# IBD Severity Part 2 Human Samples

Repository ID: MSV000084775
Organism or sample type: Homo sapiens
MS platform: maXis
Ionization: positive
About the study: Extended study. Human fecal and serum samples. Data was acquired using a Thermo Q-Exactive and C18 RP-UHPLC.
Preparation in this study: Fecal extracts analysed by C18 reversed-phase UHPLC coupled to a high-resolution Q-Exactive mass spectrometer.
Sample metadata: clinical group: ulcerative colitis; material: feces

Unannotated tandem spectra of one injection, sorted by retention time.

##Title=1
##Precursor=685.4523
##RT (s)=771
Mass        norm. int.
-----------------------
80.9491     54
90.9768     61
158.9656    39
200.9521    38
208.8886    29
216.9227    49
218.9208    23
226.9482    100
256.9528    21
342.8608    26
385.1733    30
683.6281    30

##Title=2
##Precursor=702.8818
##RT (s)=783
Mass        norm. int.
-----------------------
90.9765     11
158.9628    12
181.0842    4
200.9518    9
216.9223    21
226.9528    100
227.9530    5
306.8973    5
352.8977    6
362.9291    8
402.8224    4
430.9198    12

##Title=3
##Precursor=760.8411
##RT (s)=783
Mass        norm. int.
-----------------------
158.9644    17
200.9610    16
216.9269    25
218.9177    18
226.9522    100
306.8977    9
336.9211    10
352.8979    14
354.9000    15
362.9355    7
420.8821    23
422.8838    11
430.9191    6
663.4213    7

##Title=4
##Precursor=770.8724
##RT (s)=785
Mass        norm. int.
-----------------------
132.9905    5
158.9625    18
200.9592    8
216.9242    17
218.9153    9
226.9510    100
326.9045    7
342.8631    6
352.9055    7
362.9255    33
430.9126    30
498.9021    8

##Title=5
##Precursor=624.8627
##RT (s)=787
Mass        norm. int.
-----------------------
216.9234    6
226.9525    12
540.0074    10
622.0278    100
623.0302    17

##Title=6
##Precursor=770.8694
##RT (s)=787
Mass        norm. int.
-----------------------
90.9771     8
158.9631    19
200.9529    5
226.9522    100
267.0917    4
294.9427    5
362.9275    37
430.9172    35
431.9120    7

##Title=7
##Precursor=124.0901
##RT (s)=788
Mass        norm. int.
-----------------------
77.0380     30
78.0412     6
79.0551     45
80.0530     9
91.0546     8
92.0504     17
95.0497     5
96.0446     8
105.0464    18
106.0650    100
107.0721    36
120.0818    37
121.0888    65
122.0965    53

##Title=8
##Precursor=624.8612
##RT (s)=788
Mass        norm. int.
-----------------------
90.9762     5
158.9647    6
216.9214    8
226.9518    17
393.9657    4
477.9861    5
540.0042    9
622.0278    100
623.0354    15

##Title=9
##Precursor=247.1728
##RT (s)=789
Mass        norm. int.
-----------------------
66.0346     5
83.0612     8
107.0607    10
124.0871    100
125.0901    6
148.0867    14

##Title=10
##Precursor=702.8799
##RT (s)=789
Mass        norm. int.
-----------------------
158.9651    17
226.9514    100
294.9365    4
362.9265    27
430.9136    14

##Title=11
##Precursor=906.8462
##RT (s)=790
Mass        norm. int.
-----------------------
158.9643    20
200.9562    5
216.9232    6
226.9515    85
231.1012    6
242.9219    5
247.1658    19
294.9375    9
362.9257    81
363.9237    6
430.9149    100
498.9034    35
566.8914    29
634.8781    13

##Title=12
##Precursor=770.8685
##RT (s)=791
Mass        norm. int.
-----------------------
158.9646    10
226.9516    100
294.9401    10
362.9256    50
363.9273    6
430.9135    31
498.9001    6

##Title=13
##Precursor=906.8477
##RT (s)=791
Mass        norm. int.
-----------------------
124.0868    8
158.9655    16
226.9523    86
247.1684    19
294.9356    13
362.9262    72
363.9297    7
430.9143    100
431.9165    18
498.9029    45
566.8914    27
634.8718    18
702.8577    13
770.8495    9

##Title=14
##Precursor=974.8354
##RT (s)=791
Mass        norm. int.
-----------------------
90.9782     8
200.9559    10
226.9519    100
362.9268    34
430.9139    93
431.9225    15
432.9135    10
498.8980    42
566.8876    52
567.8846    8
634.8764    23
702.8621    23
703.8698    8
770.8512    13

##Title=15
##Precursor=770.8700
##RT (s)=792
Mass        norm. int.
-----------------------
158.9656    12
226.9516    100
291.9026    4
294.9418    11
362.9263    46
363.9266    6
430.9148    38
498.8965    8

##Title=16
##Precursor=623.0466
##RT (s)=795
Mass        norm. int.
-----------------------
166.0902    5
351.9630    6
353.9587    6
393.9723    12
395.9702    5
413.9748    12
415.9738    6
455.9877    12
475.9940    14
477.9898    37
478.9818    5
540.0064    100
541.0118    7
558.0153    26

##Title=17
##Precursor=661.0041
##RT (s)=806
Mass        norm. int.
-----------------------
84.9595     31
133.0851    21
174.9028    23
188.9195    18
206.9287    17
214.9180    100
230.8907    62
232.9283    83
248.9006    63
250.9398    86
266.9109    25
336.8863    16
354.8971    16
622.0270    36

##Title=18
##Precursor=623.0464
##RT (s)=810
Mass        norm. int.
-----------------------
287.9471    5
331.9535    11
351.9608    6
393.9720    22
413.9804    11
415.9746    16
455.9859    18
457.9815    7
475.9942    19
477.9893    39
540.0063    100
541.0137    12
558.0185    35
559.0211    5

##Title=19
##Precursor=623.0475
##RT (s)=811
Mass        norm. int.
-----------------------
289.9431    5
331.9541    8
351.9608    9
393.9694    19
413.9778    11
415.9742    13
455.9866    15
457.9845    7
475.9934    17
477.9875    37
478.9793    6
540.0068    100
541.0092    15
558.0173    28
